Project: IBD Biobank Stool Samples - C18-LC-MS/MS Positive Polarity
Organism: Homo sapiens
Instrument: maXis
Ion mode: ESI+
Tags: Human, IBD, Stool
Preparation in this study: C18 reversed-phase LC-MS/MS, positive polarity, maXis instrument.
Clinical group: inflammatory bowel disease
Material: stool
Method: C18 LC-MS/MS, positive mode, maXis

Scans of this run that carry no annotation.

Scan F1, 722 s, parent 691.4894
691.4969:999 146.0944:167 133.0860:157 144.0808:141 184.0697:100 111.0705:97 164.0984:95 206.7788:95 243.1308:88 210.1074:85 220.1214:85 243.7502:85 348.9935:85 301.1495:82 632.7354:82 102.0655:81 166.0914:80 247.1133:80 354.1105:77 569.3241:77 148.0349:75 157.0238:75 365.3221:75 157.0786:74 286.9269:74 145.0151:73 321.1857:73 439.3220:73

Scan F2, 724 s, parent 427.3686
165.0940:999 191.1094:243 189.1356:112 137.0997:109 166.0971:106 173.1046:106 275.2010:105 203.1136:105 149.1001:101 135.0501:100 135.1192:91 216.1164:89 164.1188:88 175.1166:85 177.0979:85 150.1061:83 163.1145:83 162.0753:78 425.3471:78 205.1292:74 202.1381:72 204.1468:72 179.1117:68 199.0638:68 220.1505:67 236.1769:66 339.0645:65 173.0349:61

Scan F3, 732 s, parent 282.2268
134.0988:999 282.2264:739 211.1384:175 135.1030:126 210.1304:126 170.0990:71 149.0297:65 150.0318:61 95.0950:55 212.1747:51 242.0578:51 192.8752:51 122.0359:49 147.1205:48 161.0959:48 147.9752:47 174.8658:44 109.1010:43 132.0786:42 211.1740:42 227.1503:42 263.2055:42 185.0132:41 217.9140:41 116.1105:40 149.1306:40 175.1130:40 207.8853:40

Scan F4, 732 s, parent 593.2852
593.2866:999 533.2634:133 254.1446:90 405.7233:87 472.2619:85 460.2234:72 534.2728:70 591.4805:68 133.0870:63 535.2697:62 210.1126:58 525.2775:57 447.2272:54 506.2321:54 235.8175:53 128.9832:53 391.2015:51 591.2703:50 308.2202:49 358.3615:48 365.1895:47 419.2511:46 504.5990:46 89.0589:44 188.1072:44 177.1194:43 247.1031:43 575.2853:43

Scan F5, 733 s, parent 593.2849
593.2859:999 144.0792:127 533.2620:125 133.0892:97 534.2625:82 166.0862:80 460.2415:75 177.1135:70 591.4601:56 297.2123:55 248.8935:52 433.1867:51 492.2673:51 564.2280:50 188.1075:48 535.2600:48 535.3010:47 327.2413:46 566.3001:45 279.1082:45 461.2442:44 505.0945:43 247.0686:43 433.8531:42 148.0332:41 190.1283:41 375.1979:41 221.1329:40

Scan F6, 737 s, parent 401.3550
137.0646:999 177.0972:481 191.1144:177 163.0811:112 151.0793:109 138.0680:104 109.0665:65 178.0995:52 96.1096:40 162.9997:34 122.9736:34 399.3430:32 164.0864:32 166.0516:32 135.0874:31 117.0734:30 162.0720:30 383.7520:29 165.1052:29 169.8927:29 133.9706:28 344.2567:28 90.9769:28 108.0625:28 200.8990:28 100.1182:27 120.0855:27 99.8776:27

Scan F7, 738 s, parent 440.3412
440.3411:999 158.0407:410 140.0722:269 438.5103:241 160.0610:170 305.2885:167 211.0854:132 163.1616:117 214.0735:106 206.0379:102 317.1704:99 155.1080:95 200.0428:95 209.0974:94 126.0719:90 176.9878:90 323.2180:88 169.0383:87 226.0771:87 226.1339:87 159.9680:86 353.1742:86 169.1106:84 161.0012:83 333.1929:83 201.0308:81 244.9531:81 175.1451:80

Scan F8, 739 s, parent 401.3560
137.0645:999 177.0975:351 138.0681:161 163.0807:156 191.1132:110 95.0878:72 109.0677:71 284.2776:68 156.0626:50 137.0307:49 355.2728:47 121.0695:45 254.1438:43 103.9609:42 296.1359:42 159.0013:42 239.2007:42 97.0312:41 125.1340:41 225.0591:41 288.9859:41 343.3194:41 105.0336:40 162.9941:38 140.0706:38 272.1863:38 319.2599:37 139.0843:37

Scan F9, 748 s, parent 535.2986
535.2985:999 507.3026:130 447.2447:118 433.2390:70 448.2424:55 435.2639:44 462.2647:42 133.0950:41 508.3115:40 335.0482:38 140.0801:37 419.2415:37 447.2974:37 461.2558:36 434.2646:35 520.2598:35 506.2522:34 436.2622:33 190.1351:33 324.0533:32 168.1224:31 153.0971:30 296.9985:30 463.3112:29 210.9534:28 274.9572:28 309.1600:28 509.3006:28

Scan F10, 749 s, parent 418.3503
137.0664:999 177.0991:513 191.1169:265 163.0836:244 149.1046:88 164.0835:78 138.0747:77 150.0782:70 109.1101:69 151.0838:65 131.0914:59 284.8998:59 178.1056:58 109.0689:55 133.1041:52 176.9760:52 165.0335:50 177.0470:50 108.0537:49 171.0137:49 301.0943:49 108.1137:49 207.1453:49 143.0887:48 187.0151:48 328.8480:48 188.0986:47 416.3162:47

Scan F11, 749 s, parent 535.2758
535.2751:999 507.2845:136 436.2509:79 461.2385:79 447.2224:77 508.2906:71 448.2244:64 435.2584:63 133.0909:51 221.1406:51 533.4306:48 316.1945:42 517.2681:42 434.2537:41 325.1967:39 433.2114:39 506.2339:39 509.2863:37 166.0881:37 171.0092:36 533.2756:35 417.3704:35 448.2534:35 533.2102:35 276.1458:34 498.3110:34 484.7511:34 173.1186:33

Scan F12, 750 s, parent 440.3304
440.3300:999 158.0368:260 133.1055:139 58.0774:134 252.0790:129 121.0732:114 280.9795:114 298.0440:111 184.8878:109 227.1849:109 383.1305:109 165.1389:106 172.9922:106 96.0797:104 156.9815:104 173.1500:104 188.9751:104 220.0276:104 326.2622:104 381.2186:104 185.1311:102 203.0518:102 235.0811:102 210.0334:101 285.2538:99 109.1056:97 171.1184:97 207.9758:97

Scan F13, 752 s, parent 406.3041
360.3006:999 406.3026:338 348.0717:108 173.0667:105 194.9869:105 107.0786:104 322.1940:104 101.0648:102 110.0714:102 204.8422:101 180.0975:99 106.0609:98 213.0621:98 173.1242:96 187.0018:96 97.0551:90 122.0482:89 95.0816:87 165.0095:87 180.1268:87 325.1298:87 115.9579:86 145.0979:81 205.1097:81 270.2580:81 334.1045:81 360.3565:81 361.3067:81

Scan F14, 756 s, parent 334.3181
334.3190:999 332.2911:257 152.1128:175 228.1263:137 95.0888:135 194.1688:134 215.1570:134 151.1509:130 143.0916:125 176.1519:119 110.1037:116 119.0907:116 105.0796:114 168.8786:114 123.1225:112 135.0866:108 107.0939:107 273.1414:107 95.0470:105 310.7573:105 201.1298:103 205.1983:103 272.8885:101 99.9615:99 269.2404:99 91.0570:98 163.1088:98 205.1670:96

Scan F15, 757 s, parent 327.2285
327.2263:999 325.2245:193 267.0956:159 285.3036:152 177.1381:136 275.0103:133 107.0809:129 191.1786:129 226.1822:125 115.9605:121 254.1152:118 309.1955:116 163.1123:114 193.0962:112 215.9053:112 256.2617:112 131.0477:106 175.0727:106 98.9658:104 211.1410:104 233.9029:104 151.0053:100 284.3408:99 119.0915:97 133.0991:97 167.1377:97 184.2045:97 210.1947:97

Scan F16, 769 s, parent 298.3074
298.3088:999 257.2448:185 256.2578:137 117.0716:123 93.0646:120 165.9393:115 104.0722:111 184.1179:108 240.0618:108 149.1202:106 144.1380:104 154.8913:103 131.0747:101 165.1159:99 197.8758:99 275.2500:99 177.1641:97 187.1701:97 156.0935:96 227.1391:96 117.9572:94 167.9709:94 233.8983:94 119.9495:92 254.2001:92 256.2865:92 102.0904:91 151.1197:89

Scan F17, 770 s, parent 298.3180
298.3202:999 144.1442:156 102.0899:114 217.8974:108 93.0755:107 183.1303:98 211.1535:98 228.9294:98 153.0321:93 210.8907:93 215.8967:93 247.2436:93 149.1321:91 227.1800:90 139.0084:88 125.9864:87 192.8732:87 108.0924:86 158.1495:86 180.1006:86 192.1065:86 119.9581:84 148.1149:84 279.1383:84 233.9009:83 95.0866:81 176.9771:81 215.2244:80

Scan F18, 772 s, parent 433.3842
151.0813:999 152.0865:253 191.1142:157 123.0834:122 105.0761:85 331.1956:80 153.0956:65 205.1299:65 431.2734:57 217.0665:56 121.0726:55 158.9050:54 195.0812:51 157.1010:50 277.0901:50 111.1177:49 159.1292:49 191.1488:49 256.9038:49 165.1069:48 207.1201:48 177.0642:48 192.1196:47 110.1038:46 190.0045:46 245.1323:46 95.0935:45 157.0188:45

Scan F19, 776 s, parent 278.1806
149.0178:999 150.0193:215 235.1215:148 234.1147:125 195.0223:113 121.0241:105 153.0662:95 156.0662:94 154.0589:93 128.0546:91 134.9677:89 191.1775:89 203.0878:87 125.0583:86 135.1132:86 170.0950:86 178.0691:86 193.0590:86 250.1517:86 192.8825:85 135.0439:83 147.1151:83 219.1628:83 173.1338:82 201.1403:82 223.1326:82 220.1025:80 105.0671:78

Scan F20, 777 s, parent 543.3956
343.2065:999 540.6255:940 85.0229:868 144.0699:785 166.0838:785 353.0493:749 277.9682:737 187.0243:725 393.2360:725 137.0431:714 184.0649:714 438.1892:714 505.2976:714 280.9255:690 509.8654:690 199.1202:666 233.0769:666 245.0716:666 265.9777:666 383.1439:666 516.7602:654 188.1623:642 210.1028:642 269.2261:642 331.2157:642 339.2081:642 273.2165:630 468.3543:630

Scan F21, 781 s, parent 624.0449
622.0400:999 540.0132:139 393.9771:72 558.0219:65 477.9966:62 413.9827:50 624.0471:38 166.0941:37 475.9986:36 455.9952:31 232.1295:27 415.9685:23 329.9684:21 478.9966:21

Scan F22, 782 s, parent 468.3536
468.3566:999 186.0642:170 306.2774:142 305.2780:132 466.4426:102 187.0023:92 185.9898:89 165.0937:87 189.0984:84 219.1264:84 225.0538:82 298.7097:82 286.0161:81 274.0915:78 289.0733:78 173.0275:77 264.8413:75 107.0831:74 167.0994:74 166.0849:73 282.8248:73 161.0551:70 109.1021:69 166.0040:69 465.3284:69 151.0217:67 223.0989:67 242.1028:67

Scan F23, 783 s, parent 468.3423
468.3409:999 186.0596:604 172.1069:170 306.2790:135 155.0875:132 301.1754:125 305.2675:125 442.8119:107 466.5177:107 178.1023:103 329.9201:103 189.1581:100 223.0147:100 227.0550:100 170.8639:96 124.1131:95 146.0134:95 349.1693:95 123.0287:93 175.0674:93 275.1468:90 285.0565:90 462.1761:89 170.9808:87 249.1541:87 251.0464:87 140.0579:82 171.9856:81

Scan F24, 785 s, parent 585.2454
299.1261:999 301.1403:222 300.1280:221 286.1196:63 302.1465:36 271.1351:34 257.1182:28 288.1424:26 227.1075:25 270.0977:24 225.0973:21 255.1367:21

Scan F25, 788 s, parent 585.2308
299.1199:999 300.1220:228 286.1125:108 301.1313:49 287.1180:30 269.0845:23 271.1254:22 271.0930:21

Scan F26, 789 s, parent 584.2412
299.1281:999 300.1301:207 286.1204:200 297.1113:76 301.1397:67 227.1090:48 287.1237:45 584.2386:40 271.0955:36 271.1335:35 269.0957:28

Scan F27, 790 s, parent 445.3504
165.0845:999 205.1143:177 166.0886:164 149.0902:112 137.0904:82 177.0840:82 191.0990:71 203.0975:69 231.1324:66 219.1288:57 109.0941:52 163.1055:50 217.1081:49 203.1313:49 164.0758:44 204.1017:44 177.1152:38 199.1008:37 150.0965:36 192.1134:36 189.1186:36 159.1131:35 179.1010:35 187.1056:33 175.1045:32 160.1098:31 189.0885:31 245.1439:31

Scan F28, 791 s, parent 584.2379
299.1264:999 300.1299:242 286.1187:221 297.1097:76 301.1333:61 584.2334:57 271.1298:46 287.1219:44 227.1063:43 269.0910:36 211.0807:35 271.0951:29 255.1325:21 511.2119:21

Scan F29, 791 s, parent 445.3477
165.0838:999 166.0879:122 191.1013:115 205.1118:104 137.0899:89 231.1251:63 203.0991:61 163.1051:58 203.1363:54 177.0855:52 445.3447:49 427.3366:49 213.1176:49 163.0771:44 149.0900:42 219.1326:42 175.1050:41 189.0863:40 149.1317:39 345.2683:37 177.1229:37 150.0945:35 247.1563:35 105.0643:34 164.0745:33 232.1384:30 206.1093:28 381.3339:28

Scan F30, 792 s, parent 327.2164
327.2132:999 256.2531:259 325.1962:198 124.0770:185 285.2666:182 201.1749:177 228.0933:144 123.1092:140 201.1108:121 257.2544:116 269.1436:116 220.0843:114 163.1479:111 137.1277:107 252.2296:107 178.0767:106 103.0684:104 125.1198:104 165.1106:104 147.1045:102 220.8746:101 242.2351:101 153.0459:99 197.0863:99 181.1508:97 301.1898:97 240.8697:94 177.0834:92

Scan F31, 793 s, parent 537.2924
537.2951:999 341.1310:217 205.8684:194 371.1551:194 535.3010:177 447.1755:163 535.3822:154 357.1113:152 138.0900:146 207.0651:144 209.0463:136 378.2009:136 380.2640:136 450.1040:136 451.0871:136 498.2562:136 177.1064:134 314.2051:134 377.0730:134 489.5171:134 425.2188:129 139.0376:127 213.1646:127 243.1637:127 393.0248:127 219.1259:125 435.1999:125 249.9837:119

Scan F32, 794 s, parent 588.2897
301.1534:999 299.1371:347 302.1558:264 288.1446:246 300.1419:91 286.1308:55 289.1492:47 588.2858:32 273.1248:32 229.1344:27 303.1598:26 273.1578:25 586.2779:21

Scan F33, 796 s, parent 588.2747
301.1459:999 302.1487:246 299.1299:241 288.1383:226 300.1323:77 289.1404:48 286.1229:45 588.2738:34 273.1154:34 586.2631:25 303.1508:23 273.1516:20

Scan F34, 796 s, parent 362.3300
362.3301:999 166.1216:184 123.1106:171 184.8854:110 188.9235:110 210.1859:110 168.1367:94 254.1429:94 135.1185:92 163.0772:90 325.1974:90 109.0984:88 299.1890:88 138.0853:87 181.1530:87 271.1625:85 289.2377:85 343.1126:85 345.2219:85 154.1240:83 182.1523:83 225.1784:83 306.2723:81 159.0099:78 168.1625:78 264.0804:78 98.0559:77 135.0724:77

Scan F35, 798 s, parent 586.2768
301.1537:999 299.1379:387 288.1460:218 302.1558:193 286.1313:77 300.1411:77 273.1585:57 273.1221:37 289.1507:36 464.2190:23 259.1417:22 586.2789:20

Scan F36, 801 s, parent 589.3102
301.1582:999 299.1430:419 288.1539:382 302.1587:377 587.4243:258 299.1860:150 587.4559:148 313.2166:146 289.1578:131 228.1579:129 199.1264:122 275.2330:120 260.2340:119 303.1703:119 144.0818:117 351.9930:117 132.1014:113 137.0567:112 334.1962:112 466.5597:110 331.7189:106 159.9751:105 242.1350:105 221.1448:103 259.1545:101 392.2793:101 156.0448:98 229.1345:98

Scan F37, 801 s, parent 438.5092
438.5116:999 242.2907:159 195.0744:144 181.0867:133 225.0873:131 255.1891:128 321.2175:124 343.1657:124 243.2870:120 191.1410:118 213.0499:118 173.0097:117 393.2641:117 241.2018:115 199.0254:113 298.1589:111 435.4859:111 122.9775:109 202.0882:109 217.1985:109 313.1743:109 107.0891:107 117.9965:105 214.2539:105 136.0810:104 197.0924:102 67.9036:100 174.9989:100

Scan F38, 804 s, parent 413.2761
413.2745:999 301.1460:486 189.0193:345 410.4871:310 302.1488:247 303.1617:122 133.1139:113 285.0477:111 411.2494:108 411.4815:104 171.0038:103 231.1504:103 325.9643:99 369.2013:99 284.8241:95 328.1103:92 210.1567:90 271.2391:90 353.2454:89 191.0240:88 197.0600:86 229.0849:81 245.0495:81 264.1849:79 79.9500:76 183.0107:75 219.1699:75 273.1445:75

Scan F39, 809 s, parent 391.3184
149.0375:999 389.2758:113 345.3482:90 350.2228:74 196.0892:65 207.1155:65 279.1698:63 121.1153:62 150.0417:62 263.1404:62 309.2516:62 203.0816:61 233.2193:61 167.0517:60 163.0535:59 277.1490:59 345.0082:59 371.3452:59 107.0973:58 215.2178:58 263.2630:58 389.3616:58 159.0100:57 162.1106:57 173.0273:57 168.0434:56 281.1811:56 216.9037:54

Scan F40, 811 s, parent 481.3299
481.3299:999 184.0989:99 241.1594:88 155.0012:82 479.3482:80 274.9550:79 442.3633:78 389.3123:77 197.0887:75 479.5067:70 349.2109:68 296.3183:67 326.3044:67 426.2450:67 167.0901:65 185.1090:65 479.2934:65 176.0146:63 189.0241:63 437.1817:62 208.0939:61 221.0620:60 297.0990:60 324.8446:59 345.2519:59 369.1114:59 342.1151:58 383.2177:58

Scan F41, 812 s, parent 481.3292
481.3335:999 187.0176:155 389.7039:134 393.1412:110 322.0591:102 211.1472:100 331.0718:95 318.1434:94 223.0730:92 232.1566:92 343.3252:91 464.2890:88 174.0314:87 460.1052:87 279.0371:84 159.0060:83 183.0516:83 435.3168:83 455.3080:80 292.2836:76 189.0320:75 411.3962:73 109.1168:72 234.1203:72 293.2122:69 341.1445:69 342.8098:69 441.3806:69

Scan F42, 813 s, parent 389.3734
149.0365:999 389.3771:267 328.2770:87 150.0421:84 333.1898:80 119.0984:78 345.3379:78 173.1507:75 123.1278:74 233.9309:74 136.1213:73 243.0696:73 168.1598:69 330.3403:68 259.2315:67 271.0058:67 167.0466:66 193.1282:66 169.0141:65 170.1280:65 309.2735:65 137.9317:62 245.0602:62 298.1125:62 341.2387:62 117.9751:61 254.1232:61 258.1732:61

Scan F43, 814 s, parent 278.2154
149.0377:999 278.2127:536 249.1752:412 234.1499:346 186.1476:203 235.1475:160 221.1317:155 145.1201:153 232.1444:150 205.0444:138 143.0990:133 197.1518:133 121.0342:126 248.1645:124 169.9872:121 150.0426:119 188.8973:119 192.1102:119 174.8157:117 205.1127:117 208.1225:117 118.0788:114 144.0943:109 167.1020:105 201.1658:105 203.1077:105 191.1093:103 158.1118:100

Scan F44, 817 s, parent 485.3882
485.3873:999 371.3039:86 136.9342:74 211.0582:71 205.0603:68 375.2249:68 389.9720:68 285.8368:66 157.0710:65 173.0275:65 175.0018:63 251.2551:63 483.4059:63 236.1111:62 257.0447:62 101.0791:60 142.9587:60 264.1297:60 180.8909:59 158.0641:58 482.3240:56 165.0344:55 343.2425:55 352.1604:55 165.1187:54 192.8815:54 399.4897:54 382.2351:53

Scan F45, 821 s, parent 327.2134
327.2144:999 325.2000:328 233.8942:187 230.8563:152 217.8752:141 238.8583:118 243.8747:108 124.0801:102 163.1633:102 281.1529:97 111.0762:93 212.9956:93 202.8383:91 102.0883:90 109.0950:88 232.8639:86 269.0703:86 187.2193:84 228.8794:84 279.0969:82 93.1278:79 155.0853:79 171.1057:79 252.8917:78 175.8547:77 219.8757:77 261.8807:77 279.8944:77

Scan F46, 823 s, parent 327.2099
327.2108:999 263.8825:172 215.8761:107 256.2465:107 243.8684:104 213.8647:101 245.1887:98 228.8755:95 186.2057:86 238.8843:86 230.8613:76 228.9553:71 126.9635:67 136.9256:67 186.9701:63 235.8869:62 192.8568:60 124.0846:59 210.8696:59 236.8850:59 145.0938:58 271.1917:58 130.9958:57 168.2147:57 209.0838:57 261.8773:57 133.9623:57 184.1865:57

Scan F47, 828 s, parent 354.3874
354.3881:999 284.3065:445 172.1732:69 285.3071:59 102.0931:56 230.1436:52 286.3177:51 104.0974:45 158.1559:45 223.1324:41 258.1637:40 279.1385:40 98.9900:39 135.1216:39 141.0024:39 184.9286:38 187.2116:38 198.1873:38 214.2250:38 196.1274:37 252.1278:37 203.1572:37 187.1708:36 221.1770:35 249.2104:35 55.9584:34 111.0841:34 186.1902:34

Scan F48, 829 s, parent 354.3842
354.3839:999 284.3045:316 269.1667:77 285.3078:75 159.1545:61 102.0951:58 273.2236:50 138.1388:49 217.1658:48 257.1888:48 111.0540:46 256.2631:45 257.1600:44 308.2468:42 151.9897:41 158.1607:41 242.0591:40 207.1761:40 305.2172:40 316.3719:40 132.0694:39 184.0765:39 119.0917:38 168.8781:38 232.0731:38 243.1831:38 264.2736:38 236.7690:37

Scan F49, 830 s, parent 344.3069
344.3064:999 184.8895:101 329.2849:100 202.0976:84 133.1018:82 162.9763:80 330.2692:80 253.9094:76 172.9946:74 153.1314:72 253.8809:72 342.2142:72 190.9001:71 244.1108:71 188.1117:70 193.0069:70 209.9088:70 258.1959:70 304.2881:70 79.9492:68 105.0378:68 175.1215:66 257.2047:64 219.0874:63 299.2088:63 233.9057:61 239.1393:61 232.1064:60

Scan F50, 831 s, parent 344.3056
344.3022:999 230.1639:143 245.1254:103 317.2891:93 333.8872:93 244.1839:91 290.2150:91 197.1307:85 198.1759:84 117.9589:82 253.1698:82 258.1885:82 57.0288:81 231.2089:81 269.9162:81 96.9424:77 185.8866:76 205.1650:76 179.1491:73 247.2462:73 199.0808:72 201.0912:72 328.2779:72 301.1440:71 185.1340:69 284.1950:68 205.0369:67 160.1151:66

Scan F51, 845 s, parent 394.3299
394.3299:999 134.0904:195 322.2392:44 323.2450:43 135.0933:18 324.2486:10 106.0614:9
